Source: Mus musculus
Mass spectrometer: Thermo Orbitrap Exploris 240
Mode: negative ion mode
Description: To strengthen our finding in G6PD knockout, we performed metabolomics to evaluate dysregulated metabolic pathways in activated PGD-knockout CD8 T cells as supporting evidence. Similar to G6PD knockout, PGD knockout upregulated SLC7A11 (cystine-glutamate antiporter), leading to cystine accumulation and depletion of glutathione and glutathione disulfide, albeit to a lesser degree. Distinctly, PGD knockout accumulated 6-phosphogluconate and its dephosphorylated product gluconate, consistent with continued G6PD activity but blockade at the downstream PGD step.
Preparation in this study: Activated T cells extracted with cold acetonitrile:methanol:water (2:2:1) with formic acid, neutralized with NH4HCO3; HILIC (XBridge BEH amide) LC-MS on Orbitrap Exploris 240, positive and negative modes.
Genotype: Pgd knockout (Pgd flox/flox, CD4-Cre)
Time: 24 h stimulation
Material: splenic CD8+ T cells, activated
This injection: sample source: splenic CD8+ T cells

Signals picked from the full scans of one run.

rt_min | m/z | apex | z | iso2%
15.93 | 270.943 | 1.3e6 | 1 | -
15.93 | 94.981 | 1.0e6 | - | -
15.99 | 99.006 | 3.4e6 | - | -
16.01 | 94.981 | 1.1e6 | - | -
16.09 | 96.970 | 4.9e6 | - | -
16.14 | 94.981 | 1.1e6 | - | -
16.22 | 96.970 | 3.6e6 | - | -
16.25 | 141.017 | 5.0e6 | - | -
16.25 | 99.006 | 9.1e5 | - | -
16.32 | 96.970 | 3.8e6 | - | -
16.32 | 213.086 | 9.2e5 | 1 | -
16.34 | 94.981 | 1.3e6 | - | -
16.38 | 94.981 | 1.3e6 | - | -
16.50 | 89.024 | 1.1e6 | - | -
16.53 | 141.017 | 3.2e6 | - | -
16.58 | 89.024 | 1.1e6 | - | -
16.63 | 96.970 | 2.0e6 | - | -
16.66 | 131.083 | 1.3e6 | - | -
16.84 | 96.970 | 1.5e6 | - | -
16.98 | 172.958 | 1.1e6 | - | -
16.98 | 89.024 | 9.2e5 | - | -
17.00 | 173.104 | 3.9e6 | 1 | -
17.04 | 173.104 | 5.7e6 | 1 | -
17.04 | 131.083 | 1.8e6 | 1 | -
17.04 | 94.981 | 1.4e6 | - | -
17.06 | 96.970 | 2.2e6 | - | -
17.08 | 89.024 | 1.1e6 | - | -
17.17 | 145.098 | 1.4e6 | 1 | -
17.19 | 141.017 | 1.6e6 | - | -
17.19 | 89.024 | 9.5e5 | - | -
17.28 | 172.958 | 1.1e6 | - | -
17.40 | 94.981 | 1.1e6 | - | -
17.69 | 96.970 | 1.8e6 | - | -
17.74 | 141.017 | 1.1e6 | - | -
17.79 | 191.020 | 1.1e6 | - | -
17.79 | 94.981 | 9.7e5 | - | -
17.84 | 94.981 | 9.4e5 | - | -
17.89 | 96.970 | 1.8e6 | - | -
17.89 | 174.947 | 8.8e5 | - | -
17.94 | 141.017 | 9.7e5 | - | -
17.97 | 94.981 | 1.0e6 | - | -
17.99 | 96.970 | 1.8e6 | - | -
18.02 | 174.947 | 9.7e5 | - | -
18.02 | 194.906 | 9.2e5 | - | -
18.08 | 141.017 | 9.4e5 | - | -
18.23 | 174.947 | 1.1e6 | - | -
18.23 | 194.906 | 1.0e6 | - | -
18.44 | 194.906 | 1.1e6 | - | -
18.47 | 96.970 | 1.7e6 | - | -
18.56 | 174.947 | 1.3e6 | - | -
18.62 | 94.981 | 9.6e5 | - | -
18.96 | 96.970 | 1.6e6 | - | -
18.96 | 174.947 | 1.4e6 | - | -
19.08 | 194.906 | 1.1e6 | - | -
19.11 | 96.970 | 1.5e6 | - | -
19.74 | 174.947 | 1.5e6 | - | -
19.74 | 234.914 | 9.1e5 | - | -
19.80 | 96.970 | 1.1e6 | - | -
19.83 | 194.906 | 8.7e5 | - | -
19.92 | 234.914 | 9.4e5 | - | -
